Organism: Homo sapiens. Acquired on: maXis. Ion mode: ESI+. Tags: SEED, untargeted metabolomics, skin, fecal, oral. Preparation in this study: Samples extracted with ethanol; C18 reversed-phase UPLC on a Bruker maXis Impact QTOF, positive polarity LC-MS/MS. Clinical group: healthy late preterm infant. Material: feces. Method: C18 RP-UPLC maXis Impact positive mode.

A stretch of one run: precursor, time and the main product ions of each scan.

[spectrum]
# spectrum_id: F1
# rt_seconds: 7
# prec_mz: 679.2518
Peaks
pk 337.105 59
pk 338.108 10
pk 339.113 3
pk 365.136 100
pk 366.140 21
pk 367.137 3
pk 622.022 1

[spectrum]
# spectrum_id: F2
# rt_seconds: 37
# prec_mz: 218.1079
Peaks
pk 95.050 19
pk 105.032 54
pk 151.026 19
pk 160.992 26
pk 179.002 22
pk 197.011 49
pk 215.023 100
pk 218.108 45

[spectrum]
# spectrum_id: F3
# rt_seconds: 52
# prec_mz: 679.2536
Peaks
pk 337.106 58
pk 338.109 12
pk 339.119 1
pk 365.136 100
pk 366.083 1
pk 366.139 21
pk 367.135 3
pk 391.090 2
pk 505.172 2

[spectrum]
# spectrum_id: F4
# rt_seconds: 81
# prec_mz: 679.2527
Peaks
pk 243.099 1
pk 337.106 61
pk 338.108 10
pk 339.113 2
pk 365.137 100
pk 366.139 18
pk 367.141 3

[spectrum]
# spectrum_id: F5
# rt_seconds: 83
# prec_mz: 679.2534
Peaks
pk 243.105 1
pk 337.042 1
pk 337.104 51
pk 338.106 11
pk 339.109 1
pk 365.054 1
pk 365.137 100
pk 366.140 24
pk 367.139 4
pk 622.030 2

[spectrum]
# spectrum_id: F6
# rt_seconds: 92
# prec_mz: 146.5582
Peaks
pk 77.039 16
pk 95.050 27
pk 105.035 100
pk 143.041 6

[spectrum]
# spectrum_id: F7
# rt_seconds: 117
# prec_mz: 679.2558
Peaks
pk 217.041 1
pk 235.048 1
pk 243.105 1
pk 337.106 59
pk 338.108 12
pk 339.113 3
pk 365.048 1
pk 365.139 100
pk 366.084 1
pk 366.142 25
pk 367.144 4
pk 467.194 3
pk 483.148 2
pk 513.143 2

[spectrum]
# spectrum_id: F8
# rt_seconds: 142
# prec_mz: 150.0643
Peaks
pk 77.041 19
pk 95.050 37
pk 105.036 100
pk 106.039 8
pk 123.081 4

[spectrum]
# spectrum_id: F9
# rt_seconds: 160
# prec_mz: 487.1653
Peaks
pk 105.033 3
pk 146.067 2
pk 209.079 52
pk 210.084 5
pk 211.096 1
pk 222.091 1
pk 226.025 3
pk 241.139 2
pk 243.059 2
pk 261.070 2
pk 279.094 2
pk 299.151 2
pk 301.074 100
pk 302.078 14
pk 303.070 6
pk 485.195 2

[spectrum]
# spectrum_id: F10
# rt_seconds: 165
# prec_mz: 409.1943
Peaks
pk 106.032 3
pk 109.029 11
pk 124.040 18
pk 125.044 2
pk 141.055 7
pk 151.076 2
pk 250.075 3
pk 268.083 19
pk 269.086 4
pk 391.196 71
pk 392.198 14
pk 393.196 3
pk 407.193 13
pk 409.195 100

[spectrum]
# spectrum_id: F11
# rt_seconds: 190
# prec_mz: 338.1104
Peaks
pk 86.097 28
pk 96.045 21
pk 98.975 24
pk 105.034 22
pk 116.072 54
pk 123.043 24
pk 131.003 22
pk 167.071 24
pk 181.053 64
pk 189.091 25
pk 232.070 27
pk 275.051 21
pk 320.152 24
pk 338.112 100

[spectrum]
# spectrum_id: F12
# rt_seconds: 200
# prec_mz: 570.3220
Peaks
pk 137.059 7
pk 151.041 3
pk 167.073 8
pk 177.057 2
pk 181.050 20
pk 183.068 4
pk 217.089 3
pk 219.101 6
pk 243.103 2
pk 249.115 47
pk 250.118 9
pk 251.122 3
pk 267.158 20
pk 268.162 5
pk 301.133 4
pk 319.146 3
pk 323.150 9
pk 325.166 7
pk 325.205 2
pk 326.118 3
pk 329.127 12
pk 337.108 5
pk 365.140 4
pk 387.143 7
pk 567.295 3
pk 567.374 3
pk 568.366 3
pk 570.322 100

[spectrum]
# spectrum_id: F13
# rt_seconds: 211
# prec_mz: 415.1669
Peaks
pk 167.073 2
pk 171.034 2
pk 173.060 3
pk 181.052 2
pk 189.045 3
pk 190.064 1
pk 205.088 3
pk 207.054 1
pk 209.051 5
pk 217.087 2
pk 227.061 27
pk 228.065 2
pk 245.072 93
pk 246.075 10
pk 247.076 2
pk 263.082 100
pk 264.085 9
pk 265.085 2
pk 281.094 7
pk 286.100 1
pk 315.089 1
pk 413.215 2
pk 415.168 7

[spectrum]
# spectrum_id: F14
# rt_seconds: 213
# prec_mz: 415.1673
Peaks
pk 153.023 1
pk 171.034 3
pk 173.060 1
pk 181.051 1
pk 189.044 4
pk 191.042 1
pk 201.046 1
pk 207.054 2
pk 209.050 5
pk 227.061 27
pk 228.064 3
pk 245.071 92
pk 246.075 8
pk 247.073 1
pk 263.082 100
pk 264.086 10
pk 265.082 2
pk 268.088 1
pk 281.092 7
pk 286.099 1
pk 415.168 9

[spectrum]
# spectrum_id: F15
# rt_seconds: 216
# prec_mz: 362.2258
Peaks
pk 58.045 5
pk 71.049 6
pk 73.031 38
pk 80.056 19
pk 87.042 9
pk 89.061 100
pk 95.052 7
pk 95.087 4
pk 102.071 12
pk 105.035 73
pk 106.037 15
pk 107.051 6
pk 111.074 9
pk 119.085 7
pk 124.082 7
pk 133.087 57
pk 135.117 6
pk 137.060 26
pk 139.077 6
pk 151.076 4
pk 153.050 4
pk 163.076 81
pk 164.077 12
pk 167.071 6
pk 177.115 8
pk 181.052 14
pk 231.056 5
pk 285.073 4

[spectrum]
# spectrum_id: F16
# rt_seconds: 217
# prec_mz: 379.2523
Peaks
pk 89.061 100
pk 102.069 20
pk 124.082 11
pk 133.087 76
pk 161.068 12
pk 163.029 13
pk 167.072 10
pk 174.076 17
pk 177.113 34
pk 181.049 21
pk 189.045 16
pk 190.964 10
pk 196.086 10
pk 205.088 16
pk 207.055 26
pk 218.101 20
pk 227.105 10
pk 233.070 18
pk 240.109 11
pk 247.027 20
pk 249.121 12
pk 251.081 50
pk 277.095 21
pk 303.094 24
pk 321.126 13
pk 337.172 15
pk 359.184 44
pk 359.684 18

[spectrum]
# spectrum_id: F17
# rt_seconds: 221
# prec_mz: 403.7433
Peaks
pk 89.060 100
pk 102.069 17
pk 105.035 23
pk 109.066 13
pk 133.087 71
pk 137.062 16
pk 137.096 13
pk 144.080 15
pk 149.060 14
pk 149.099 16
pk 161.065 15
pk 163.030 14
pk 167.071 20
pk 177.115 39
pk 181.049 18
pk 189.043 16
pk 196.085 22
pk 205.091 15
pk 207.059 25
pk 215.023 14
pk 218.100 22
pk 221.142 14
pk 233.074 20
pk 251.083 30
pk 277.099 49
pk 321.125 15
pk 381.200 28
pk 391.159 18

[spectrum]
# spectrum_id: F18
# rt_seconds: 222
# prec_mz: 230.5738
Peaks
pk 56.969 1
pk 77.039 6
pk 95.051 10
pk 100.993 2
pk 105.035 100
pk 106.038 10
pk 117.001 2
pk 119.003 2
pk 137.014 2
pk 145.018 2
pk 149.061 54
pk 150.064 8
pk 155.022 1
pk 160.993 11
pk 163.030 6
pk 179.003 26
pk 180.008 2
pk 181.039 3
pk 197.014 48
pk 198.017 3
pk 215.024 71
pk 216.029 7
pk 219.017 2

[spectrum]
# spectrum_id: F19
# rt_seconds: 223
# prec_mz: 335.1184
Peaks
pk 91.056 4
pk 95.050 3
pk 105.035 89
pk 106.038 9
pk 119.002 3
pk 145.018 9
pk 149.061 25
pk 150.065 4
pk 160.992 10
pk 163.029 21
pk 179.003 21
pk 181.040 19
pk 197.014 41
pk 198.016 3
pk 207.055 16
pk 215.025 68
pk 216.028 5
pk 225.066 9
pk 230.072 100
pk 231.074 4
pk 232.068 2
pk 233.035 4
pk 242.214 4
pk 249.046 7
pk 267.056 34
pk 268.059 4
pk 285.067 53
pk 286.070 6

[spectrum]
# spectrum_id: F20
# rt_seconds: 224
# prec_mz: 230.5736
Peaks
pk 56.968 2
pk 77.041 6
pk 95.051 12
pk 100.993 2
pk 105.035 100
pk 106.040 10
pk 107.041 2
pk 117.001 1
pk 119.004 3
pk 137.015 1
pk 145.019 3
pk 149.061 58
pk 150.064 7
pk 160.992 9
pk 161.996 1
pk 163.029 5
pk 179.004 24
pk 180.007 2
pk 181.040 4
pk 197.014 38
pk 198.018 3
pk 201.010 1
pk 215.024 64
pk 216.028 5

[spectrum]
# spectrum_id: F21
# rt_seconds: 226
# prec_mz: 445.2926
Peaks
pk 80.056 1
pk 87.045 3
pk 89.061 17
pk 102.068 2
pk 111.076 2
pk 124.081 2
pk 131.071 1
pk 133.087 25
pk 144.079 3
pk 146.094 2
pk 149.062 1
pk 155.101 2
pk 177.114 10
pk 181.048 2
pk 196.085 3
pk 207.057 4
pk 218.100 2
pk 221.141 2
pk 233.080 100
pk 234.084 12
pk 235.086 2
pk 251.082 2
pk 262.126 3
pk 277.098 3
pk 303.113 2
pk 321.121 2
pk 425.229 6
pk 425.728 2

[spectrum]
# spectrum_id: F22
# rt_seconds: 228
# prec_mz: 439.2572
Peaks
pk 89.061 48
pk 102.068 8
pk 105.034 11
pk 121.064 7
pk 133.088 41
pk 139.040 7
pk 139.077 8
pk 149.061 11
pk 149.098 7
pk 163.113 8
pk 167.074 9
pk 177.114 11
pk 181.050 47
pk 225.084 7
pk 229.078 8
pk 231.098 13
pk 233.080 100
pk 245.069 7
pk 285.072 7
pk 285.111 8
pk 291.123 7
pk 301.101 16
pk 321.102 7
pk 331.174 7
pk 339.123 8
pk 436.247 15
pk 437.172 7
pk 437.252 80

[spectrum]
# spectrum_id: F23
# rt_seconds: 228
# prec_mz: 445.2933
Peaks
pk 73.031 3
pk 89.061 12
pk 102.070 3
pk 103.040 2
pk 124.082 2
pk 133.087 9
pk 139.075 2
pk 144.080 2
pk 151.040 3
pk 161.060 2
pk 177.114 5
pk 179.071 3
pk 181.051 5
pk 195.101 2
pk 233.081 100
pk 233.119 4
pk 234.083 9
pk 247.089 2
pk 259.119 3
pk 267.060 2
pk 273.106 2
pk 277.101 4
pk 283.088 2
pk 301.099 13
pk 319.107 2
pk 321.114 2
pk 425.236 3
pk 443.226 3

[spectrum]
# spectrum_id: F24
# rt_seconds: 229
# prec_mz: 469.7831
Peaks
pk 80.056 7
pk 87.046 8
pk 89.061 80
pk 102.068 14
pk 124.084 11
pk 133.087 100
pk 134.091 6
pk 144.078 23
pk 146.095 6
pk 155.101 12
pk 166.091 10
pk 177.114 54
pk 178.117 5
pk 196.087 7
pk 207.055 5
pk 218.103 7
pk 221.140 12
pk 233.071 10
pk 240.115 10
pk 251.083 8
pk 261.113 6
pk 265.167 5
pk 277.096 12
pk 321.123 5
pk 447.240 14
pk 447.746 5
pk 467.232 14
pk 467.266 17

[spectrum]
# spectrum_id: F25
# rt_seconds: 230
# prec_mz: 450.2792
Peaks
pk 89.061 70
pk 102.068 44
pk 111.077 14
pk 124.079 24
pk 133.085 55
pk 143.109 14
pk 151.041 21
pk 167.070 100
pk 175.081 14
pk 181.050 22
pk 181.089 15
pk 189.046 16
pk 233.079 24
pk 239.061 19
pk 249.146 16
pk 257.071 28
pk 275.083 67
pk 433.221 15
pk 447.205 26
pk 447.234 25

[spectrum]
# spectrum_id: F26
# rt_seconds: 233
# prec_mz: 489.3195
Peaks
pk 89.061 76
pk 102.070 5
pk 107.071 4
pk 117.092 5
pk 124.082 7
pk 131.072 6
pk 133.087 100
pk 134.090 8
pk 144.077 22
pk 149.062 6
pk 156.083 4
pk 163.110 4
pk 166.090 10
pk 174.071 4
pk 177.114 41
pk 181.051 7
pk 196.087 7
pk 199.125 6
pk 218.101 6
pk 221.138 19
pk 233.077 7
pk 240.115 7
pk 251.080 7
pk 277.101 16
pk 303.116 6
pk 303.144 9
pk 385.053 10
pk 469.254 12

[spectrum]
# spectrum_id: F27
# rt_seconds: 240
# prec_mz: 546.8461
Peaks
pk 73.030 4
pk 73.065 2
pk 80.055 4
pk 87.047 4
pk 89.061 32
pk 90.063 2
pk 102.069 7
pk 124.083 9
pk 131.071 3
pk 133.087 46
pk 134.092 4
pk 144.079 4
pk 146.097 3
pk 155.102 7
pk 175.097 4
pk 177.114 23
pk 178.118 3
pk 221.140 5
pk 233.081 15
pk 234.082 2
pk 237.112 3
pk 277.098 2
pk 335.190 2
pk 337.108 100
pk 338.112 21
pk 339.110 3
pk 545.201 2
pk 545.286 3

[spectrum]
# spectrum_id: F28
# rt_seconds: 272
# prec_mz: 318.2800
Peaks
pk 81.070 4
pk 88.042 4
pk 91.055 27
pk 95.088 6
pk 99.044 4
pk 105.035 49
pk 106.038 29
pk 107.089 4
pk 119.086 4
pk 123.080 4
pk 133.103 4
pk 137.056 4
pk 141.089 4
pk 147.118 13
pk 149.061 76
pk 149.095 4
pk 150.064 100
pk 151.070 10
pk 193.125 7
pk 213.204 14
pk 215.022 6
pk 226.218 26
pk 318.281 30

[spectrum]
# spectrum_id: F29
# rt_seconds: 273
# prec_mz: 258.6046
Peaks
pk 77.040 2
pk 95.050 4
pk 105.034 100
pk 106.038 11
pk 107.040 1
pk 115.007 1
pk 131.001 2
pk 133.020 1
pk 149.010 2
pk 151.027 2
pk 160.991 5
pk 163.076 37
pk 164.080 4
pk 179.002 13
pk 183.033 1
pk 191.057 1
pk 193.018 1
pk 197.013 26
pk 198.016 1
pk 209.072 1
pk 211.029 3
pk 215.024 36
pk 216.028 3
pk 229.040 2
pk 233.035 3

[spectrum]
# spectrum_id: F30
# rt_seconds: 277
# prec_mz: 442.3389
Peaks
pk 95.086 37
pk 105.037 59
pk 107.085 39
pk 108.090 40
pk 117.091 86
pk 123.081 100
pk 125.097 75
pk 127.075 38
pk 133.098 46
pk 135.081 55
pk 163.075 67
pk 165.130 53
pk 197.012 52
pk 215.022 96
pk 215.121 38
pk 227.130 84
pk 231.139 45
pk 243.059 44
pk 253.106 62
pk 261.111 56
pk 267.117 43
pk 285.132 61
pk 313.092 40
pk 323.153 50
pk 369.154 40
pk 385.171 50
pk 399.129 45
pk 439.263 59

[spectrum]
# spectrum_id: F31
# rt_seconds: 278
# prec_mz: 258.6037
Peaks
pk 95.051 5
pk 105.034 100
pk 106.037 9
pk 112.992 4
pk 115.007 2
pk 117.002 3
pk 123.044 3
pk 131.004 4
pk 133.018 2
pk 149.013 3
pk 160.992 16
pk 163.076 31
pk 164.078 4
pk 173.049 2
pk 179.003 29
pk 180.006 3
pk 189.045 2
pk 191.060 4
pk 197.013 62
pk 198.017 6
pk 207.052 4
pk 209.070 2
pk 215.023 96
pk 216.027 8
pk 217.025 3
pk 219.019 2
pk 233.033 8
pk 238.042 2

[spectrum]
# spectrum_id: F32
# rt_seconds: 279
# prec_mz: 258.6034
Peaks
pk 77.039 2
pk 95.050 5
pk 105.034 100
pk 106.038 11
pk 119.085 2
pk 131.003 3
pk 133.018 2
pk 160.990 6
pk 163.076 33
pk 164.081 2
pk 173.048 2
pk 179.002 14
pk 180.006 2
pk 191.061 2
pk 197.012 25
pk 201.004 2
pk 207.060 2
pk 215.023 40
pk 216.029 4

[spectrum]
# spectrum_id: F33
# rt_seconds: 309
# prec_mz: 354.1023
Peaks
pk 81.070 15
pk 91.054 100
pk 92.057 9
pk 105.036 12
pk 131.087 13
pk 133.061 14
pk 135.081 15
pk 137.095 15
pk 147.115 11
pk 149.059 10
pk 163.111 10
pk 167.060 9
pk 197.013 11
pk 217.135 18
pk 224.199 27
pk 226.217 31
pk 260.177 19
pk 265.144 13
pk 267.120 18
pk 268.121 11
pk 316.264 20
pk 318.278 14
pk 351.212 10
pk 352.241 41
pk 354.104 33

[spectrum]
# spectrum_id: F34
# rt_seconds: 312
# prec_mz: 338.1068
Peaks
pk 105.033 14
pk 105.070 18
pk 107.084 19
pk 109.064 13
pk 109.100 15
pk 125.097 13
pk 149.059 22
pk 149.099 15
pk 161.098 18
pk 215.027 13
pk 240.236 19
pk 248.202 13
pk 285.063 20
pk 336.181 15
pk 338.107 100

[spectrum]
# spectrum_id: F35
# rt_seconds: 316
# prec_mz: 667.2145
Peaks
pk 169.099 10
pk 185.131 6
pk 209.134 5
pk 227.142 27
pk 228.147 6
pk 245.152 6
pk 287.166 9
pk 335.181 16
pk 335.220 11
pk 336.220 4
pk 337.104 100
pk 337.202 9
pk 338.106 15
pk 347.184 6
pk 351.210 6
pk 353.098 99
pk 353.191 16
pk 354.100 19
pk 369.163 6
pk 429.188 11
pk 489.205 14
pk 549.230 22
pk 550.237 6
pk 609.251 58
pk 610.250 14
pk 622.031 7
pk 665.364 8
pk 665.445 8

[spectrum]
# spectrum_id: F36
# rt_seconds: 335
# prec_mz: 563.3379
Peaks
pk 125.095 2
pk 159.118 1
pk 171.135 1
pk 172.139 1
pk 175.092 1
pk 189.109 3
pk 207.135 1
pk 213.113 1
pk 227.125 4
pk 231.120 2
pk 245.134 2
pk 251.123 1
pk 279.154 2
pk 307.093 5
pk 308.095 1
pk 319.181 1
pk 337.097 1
pk 351.184 2
pk 369.188 1
pk 371.207 1
pk 379.201 1
pk 383.298 2
pk 445.264 1
pk 447.265 1
pk 543.310 1
pk 560.321 2
pk 561.338 14
pk 563.338 100

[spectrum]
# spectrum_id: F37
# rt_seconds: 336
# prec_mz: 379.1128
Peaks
pk 81.070 5
pk 91.053 10
pk 105.034 8
pk 107.086 5
pk 120.080 23
pk 125.094 7
pk 143.070 5
pk 149.057 15
pk 151.111 6
pk 163.113 8
pk 193.119 6
pk 197.012 6
pk 199.112 5
pk 215.019 14
pk 215.130 9
pk 285.069 5
pk 299.132 5
pk 377.228 16
pk 379.112 100

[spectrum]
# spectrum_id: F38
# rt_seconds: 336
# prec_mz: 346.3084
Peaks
pk 83.084 4
pk 91.054 100
pk 92.059 6
pk 105.033 34
pk 105.071 4
pk 106.034 6
pk 107.087 4
pk 109.103 3
pk 119.082 4
pk 133.101 3
pk 163.075 9
pk 164.079 8
pk 197.012 4
pk 203.104 4
pk 233.106 4
pk 238.254 4
pk 240.268 13
pk 254.246 89
pk 255.250 15
pk 256.261 66
pk 257.265 8
pk 339.210 3
pk 346.308 99

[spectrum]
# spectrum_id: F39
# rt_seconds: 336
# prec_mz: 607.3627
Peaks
pk 125.096 4
pk 157.085 3
pk 171.100 4
pk 171.136 3
pk 175.094 5
pk 189.111 9
pk 213.111 9
pk 227.127 24
pk 228.130 4
pk 245.139 3
pk 261.108 3
pk 337.104 4
pk 338.104 3
pk 365.130 3
pk 383.202 10
pk 397.217 6
pk 401.215 12
pk 415.229 6
pk 423.199 15
pk 437.211 10
pk 535.286 4
pk 553.294 4
pk 554.299 2
pk 571.310 5
pk 604.324 4
pk 605.320 5
pk 605.372 8
pk 607.362 100

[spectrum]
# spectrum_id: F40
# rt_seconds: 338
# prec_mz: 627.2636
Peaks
pk 125.096 4
pk 133.084 5
pk 171.137 9
pk 189.111 4
pk 213.112 22
pk 227.125 40
pk 228.130 7
pk 245.068 7
pk 249.064 8
pk 263.078 18
pk 301.093 9
pk 319.103 4
pk 401.148 5
pk 439.160 46
pk 440.164 13
pk 453.175 29
pk 454.175 7
pk 457.169 41
pk 458.179 7
pk 471.187 14
pk 542.012 5
pk 624.029 47
pk 624.309 4
pk 625.033 9
pk 625.257 4
pk 625.315 7
pk 625.351 6
pk 627.264 100

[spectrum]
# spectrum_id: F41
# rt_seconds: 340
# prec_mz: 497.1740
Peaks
pk 89.059 1
pk 99.045 1
pk 105.030 1
pk 107.086 1
pk 133.083 1
pk 135.078 1
pk 149.058 1
pk 155.106 1
pk 157.083 1
pk 165.089 1
pk 184.070 1
pk 233.076 21
pk 234.079 4
pk 261.105 1
pk 285.063 1
pk 305.094 1
pk 375.143 1
pk 381.018 1
pk 381.090 24
pk 382.095 6
pk 383.102 1
pk 443.274 1
pk 494.287 1
pk 495.286 2
pk 497.174 100

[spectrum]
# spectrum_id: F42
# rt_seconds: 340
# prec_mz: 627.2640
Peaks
pk 125.095 9
pk 133.084 6
pk 177.109 4
pk 189.112 5
pk 209.075 8
pk 213.109 6
pk 227.127 17
pk 245.067 6
pk 245.134 4
pk 337.097 4
pk 435.193 8
pk 436.200 10
pk 437.205 6
pk 438.211 9
pk 439.158 13
pk 453.176 6
pk 457.172 16
pk 542.006 8
pk 595.438 4
pk 623.039 6
pk 623.295 7
pk 623.972 6
pk 624.030 69
pk 624.303 100
pk 625.028 12
pk 625.239 5
pk 625.308 34
pk 627.263 19

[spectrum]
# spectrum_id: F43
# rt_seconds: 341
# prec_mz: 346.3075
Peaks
pk 85.029 59
pk 85.068 4
pk 91.054 100
pk 92.057 9
pk 95.050 4
pk 105.033 25
pk 106.035 11
pk 109.100 7
pk 144.102 8
pk 149.055 4
pk 150.062 6
pk 163.075 18
pk 164.078 9
pk 215.018 4
pk 238.251 6
pk 240.265 19
pk 245.069 5
pk 247.201 4
pk 251.076 5
pk 254.246 77
pk 255.250 9
pk 256.262 65
pk 257.267 8
pk 265.219 5
pk 285.204 7
pk 293.211 4
pk 344.278 30
pk 346.308 89

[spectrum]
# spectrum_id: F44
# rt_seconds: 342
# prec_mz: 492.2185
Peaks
pk 105.033 32
pk 107.086 4
pk 117.090 3
pk 125.096 6
pk 129.051 4
pk 135.118 5
pk 149.021 11
pk 149.058 100
pk 150.064 9
pk 153.093 4
pk 159.121 3
pk 163.075 20
pk 163.111 6
pk 164.076 6
pk 193.085 8
pk 205.120 4
pk 217.121 3
pk 227.124 3
pk 233.076 26
pk 249.112 5
pk 277.064 12
pk 289.141 3
pk 334.099 4
pk 353.209 3
pk 381.092 30
pk 489.228 5
pk 489.280 9
pk 490.279 5

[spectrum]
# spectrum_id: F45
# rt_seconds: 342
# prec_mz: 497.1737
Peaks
pk 81.070 1
pk 89.059 1
pk 105.033 1
pk 111.115 1
pk 123.118 1
pk 125.096 1
pk 129.051 7
pk 133.086 2
pk 147.117 1
pk 153.093 1
pk 155.105 1
pk 163.074 3
pk 233.076 17
pk 234.081 2
pk 261.108 2
pk 277.066 19
pk 278.069 2
pk 283.170 1
pk 305.097 1
pk 375.138 4
pk 376.139 1
pk 381.090 15
pk 382.095 4
pk 409.123 1
pk 495.258 1
pk 495.286 2
pk 495.325 1
pk 497.174 100

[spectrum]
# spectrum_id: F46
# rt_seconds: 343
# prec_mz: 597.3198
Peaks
pk 97.101 1
pk 123.079 1
pk 125.096 4
pk 137.094 1
pk 171.100 1
pk 183.098 2
pk 189.109 3
pk 211.092 7
pk 227.126 6
pk 285.115 1
pk 337.103 1
pk 351.215 1
pk 369.189 1
pk 371.216 1
pk 387.233 3
pk 388.238 1
pk 395.199 1
pk 409.216 19
pk 410.221 4
pk 411.217 1
pk 413.210 1
pk 437.211 8
pk 438.215 3
pk 439.221 1
pk 583.306 1
pk 594.331 2
pk 595.343 11
pk 597.320 100

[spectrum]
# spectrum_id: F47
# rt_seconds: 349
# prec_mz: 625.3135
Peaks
pk 211.092 3
pk 227.126 2
pk 331.951 1
pk 351.957 1
pk 393.965 2
pk 413.971 1
pk 415.230 1
pk 415.969 2
pk 437.210 10
pk 438.215 3
pk 455.984 2
pk 475.989 2
pk 477.984 4
pk 540.001 11
pk 541.002 2
pk 558.012 4
pk 622.023 100
pk 623.026 26
pk 625.313 34

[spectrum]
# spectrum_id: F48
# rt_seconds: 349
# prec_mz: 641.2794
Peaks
pk 125.095 3
pk 171.099 3
pk 189.110 4
pk 227.125 58
pk 228.129 7
pk 245.068 10
pk 263.079 19
pk 283.081 2
pk 295.224 2
pk 301.092 8
pk 303.114 3
pk 319.102 4
pk 324.138 3
pk 331.184 2
pk 337.100 7
pk 397.148 4
pk 401.216 2
pk 415.161 15
pk 416.159 2
pk 453.175 78
pk 454.179 17
pk 455.179 4
pk 471.186 46
pk 472.187 11
pk 494.205 2
pk 638.359 4
pk 639.333 5
pk 641.278 100

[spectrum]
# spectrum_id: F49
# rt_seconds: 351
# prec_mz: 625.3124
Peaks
pk 211.093 1
pk 331.947 1
pk 393.966 2
pk 413.972 2
pk 415.969 2
pk 437.211 3
pk 455.982 2
pk 475.988 3
pk 477.985 5
pk 540.000 11
pk 541.003 2
pk 558.011 4
pk 622.023 100
pk 623.026 27
pk 625.314 13

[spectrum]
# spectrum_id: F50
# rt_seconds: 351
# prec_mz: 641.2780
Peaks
pk 125.095 7
pk 149.058 10
pk 189.111 6
pk 213.109 6
pk 227.126 67
pk 228.129 8
pk 245.136 6
pk 263.076 19
pk 277.217 6
pk 295.222 10
pk 301.095 8
pk 331.182 8
pk 335.218 11
pk 337.102 17
pk 337.228 6
pk 415.157 13
pk 453.175 79
pk 453.246 7
pk 454.177 12
pk 454.258 5
pk 471.186 31
pk 472.196 7
pk 638.313 11
pk 638.364 8
pk 638.405 12
pk 639.330 22
pk 639.415 6
pk 641.280 100

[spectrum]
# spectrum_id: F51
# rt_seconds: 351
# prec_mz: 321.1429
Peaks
pk 105.068 19
pk 107.050 19
pk 123.042 7
pk 133.063 42
pk 145.064 10
pk 147.080 9
pk 151.073 38
pk 160.052 10
pk 161.058 67
pk 162.065 9
pk 173.092 8
pk 175.074 12
pk 176.081 100
pk 177.088 29
pk 185.093 10
pk 189.090 16
pk 197.009 7
pk 201.089 10
pk 203.104 11
pk 214.096 8
pk 215.103 8
pk 227.059 14
pk 227.108 7
pk 243.097 9
pk 245.068 28
pk 259.170 19
pk 263.079 15
pk 281.113 12
